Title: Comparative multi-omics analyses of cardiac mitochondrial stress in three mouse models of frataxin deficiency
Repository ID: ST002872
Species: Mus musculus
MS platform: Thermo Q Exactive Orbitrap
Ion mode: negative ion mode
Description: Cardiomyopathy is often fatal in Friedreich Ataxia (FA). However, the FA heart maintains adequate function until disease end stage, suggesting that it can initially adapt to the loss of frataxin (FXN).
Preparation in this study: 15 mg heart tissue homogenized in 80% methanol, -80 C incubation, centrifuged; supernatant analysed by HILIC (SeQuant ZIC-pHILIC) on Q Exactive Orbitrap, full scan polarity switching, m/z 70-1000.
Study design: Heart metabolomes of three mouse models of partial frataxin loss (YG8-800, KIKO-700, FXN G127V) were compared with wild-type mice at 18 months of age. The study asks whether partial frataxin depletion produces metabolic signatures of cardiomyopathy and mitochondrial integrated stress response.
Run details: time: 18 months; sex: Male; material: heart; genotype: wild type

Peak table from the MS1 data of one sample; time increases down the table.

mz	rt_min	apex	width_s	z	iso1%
119.030	7.60	2.0e4	144	-	-
360.016	7.60	1.9e4	22	-	-
248.021	7.60	1.6e4	12	-	-
460.175	7.60	1.6e4	6	-	-
121.050	7.60	1.3e4	9	-	-
127.001	7.62	1.1e5	299	-	-
381.009	7.62	6.6e4	38	-	-
523.020	7.62	2.0e4	15	-	-
356.964	7.62	1.9e4	18	-	-
236.992	7.62	1.9e4	31	-	-
191.010	7.62	1.6e4	5	-	-
283.028	7.64	1.2e5	36	1	16
223.020	7.64	7.0e4	38	-	-
374.992	7.64	7.0e4	36	-	-
456.995	7.64	3.5e4	33	-	-
216.087	7.64	3.4e4	31	-	-
204.000	7.64	2.3e4	33	-	-
117.075	7.64	1.9e4	127	-	-
538.997	7.64	1.9e4	12	-	-
128.040	7.64	1.7e4	12	-	-
173.118	7.64	1.6e4	24	-	-
115.023	7.64	1.4e4	17	-	-
176.981	7.66	4.9e4	54	-	-
365.031	7.66	3.7e4	28	-	-
220.996	7.68	5.4e4	115	-	-
306.059	7.68	3.8e4	9	-	-
178.978	7.68	2.3e4	45	-	-
119.025	7.68	2.1e4	70	-	-
463.012	7.68	2.0e4	40	-	-
217.014	7.68	2.0e4	16	-	-
301.980	7.68	1.9e4	29	-	-
175.025	7.68	1.8e4	24	-	-
119.039	7.68	1.8e4	19	-	-
128.040	7.68	1.6e4	20	-	-
160.999	7.68	1.6e4	14	-	-
112.056	7.68	1.3e4	32	-	-
261.029	7.70	1.1e5	14	-	-
245.051	7.70	4.8e4	15	-	-
361.071	7.70	4.4e4	16	-	-
125.900	7.70	2.7e4	30	-	-
443.074	7.70	2.2e4	14	-	-
185.056	7.70	1.6e4	28	-	-
277.144	7.70	1.5e4	27	-	-
103.033	7.70	1.5e4	6	-	-
174.019	7.70	1.4e4	8	-	-
108.997	7.70	1.4e4	10	-	-
112.988	7.73	9.3e4	41	-	-
143.021	7.73	3.1e4	111	-	-
343.031	7.73	2.8e4	14	-	-
218.999	7.73	2.0e4	44	-	-
172.025	7.73	1.9e4	169	-	-
282.119	7.73	1.8e4	10	-	-
201.008	7.73	1.7e4	9	-	-
106.041	7.73	1.7e4	53	-	-
128.018	7.73	1.7e4	25	-	-
130.060	7.73	1.6e4	32	-	-
187.072	7.73	1.5e4	24	-	-
198.040	7.73	1.4e4	14	-	-
285.085	7.75	8.9e4	15	-	-
215.073	7.75	4.8e4	9	-	-
278.054	7.75	4.3e4	13	-	-
292.031	7.75	2.6e4	23	-	-
277.056	7.75	2.6e4	10	-	-
200.020	7.75	2.5e4	53	-	-
267.108	7.75	2.5e4	10	-	-
226.056	7.75	2.0e4	13	-	-
164.994	7.75	1.9e4	38	-	-
145.041	7.75	1.8e4	33	-	-
171.041	7.75	1.6e4	11	-	-
241.035	7.75	1.3e4	14	-	-
222.098	7.77	1.4e5	15	-	-
302.099	7.77	9.4e4	15	-	-
201.035	7.77	6.9e4	15	-	-
209.066	7.77	4.5e4	14	-	-
256.019	7.77	2.6e4	18	-	-
233.021	7.77	2.6e4	15	-	-
312.112	7.77	2.5e4	6	-	-
261.040	7.77	2.0e4	13	-	-
367.088	7.77	2.0e4	9	-	-
237.008	7.77	1.9e4	32	-	-
116.050	7.77	1.8e4	9	-	-
197.056	7.77	1.8e4	11	-	-
165.055	7.77	1.8e4	36	-	-
144.981	7.77	1.8e4	39	-	-
239.140	7.77	1.7e4	25	-	-
283.078	7.77	1.7e4	6	-	-
205.025	7.77	1.7e4	37	-	-
327.055	7.77	1.6e4	11	-	-
141.067	7.77	1.4e4	10	-	-
255.018	7.79	7.4e4	20	-	-
103.012	7.79	4.5e4	10	-	-
290.055	7.79	4.4e4	15	-	-
130.014	7.79	2.4e4	145	-	-
345.094	7.79	2.3e4	13	-	-
191.035	7.79	1.8e4	43	-	-
370.044	7.79	1.7e4	9	-	-
128.030	7.79	1.6e4	11	-	-
206.046	7.79	1.6e4	16	-	-
183.041	7.79	1.5e4	33	-	-
103.044	7.81	8.8e4	11	-	-
